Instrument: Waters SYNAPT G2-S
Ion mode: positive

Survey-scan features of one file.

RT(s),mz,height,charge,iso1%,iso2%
274,200.136,1.6e2,-,-,-
274,143.955,1.5e2,-,-,-
274,173.863,1.3e2,-,-,-
274,160.958,7.3e1,-,-,-
274,363.539,4.7e2,-,-,-
274,184.877,2.9e2,-,-,-
274,166.952,2.3e2,-,-,-
274,397.980,1.8e2,-,-,-
274,192.931,1.6e2,-,-,-
274,92.964,1.1e2,-,-,-
274,214.902,8.1e1,-,-,-
274,137.958,2.9e2,-,-,-
274,209.973,1.9e2,-,-,-
274,382.511,1.4e2,-,-,-
274,341.076,1.2e2,-,-,-
274,188.929,8.5e1,-,-,-
274,167.910,3.2e2,-,-,-
274,157.078,3.0e2,-,-,-
274,428.016,2.0e2,-,-,-
274,169.898,1.8e2,-,-,-
274,247.882,1.8e2,-,-,-
274,124.951,1.3e2,-,-,-
274,218.858,1.0e2,-,-,-
275,262.846,2.2e2,-,-,-
275,117.955,2.2e2,-,-,-
275,179.057,1.1e2,-,-,-
276,95.970,2.9e2,-,-,-
276,113.935,1.7e2,-,-,-
276,233.087,1.5e2,-,-,-
277,158.955,5.5e2,-,-,-
277,398.481,1.8e2,-,-,-
277,139.982,6.6e2,-,-,-
277,156.955,2.5e2,-,-,-
277,94.962,2.5e2,-,-,-
277,197.893,2.0e2,-,-,-
277,150.908,2.0e2,-,-,-
277,395.661,1.8e2,-,-,-
277,71.927,1.2e2,-,-,-
277,168.945,1.1e2,-,-,-
277,295.823,1.5e2,-,-,-
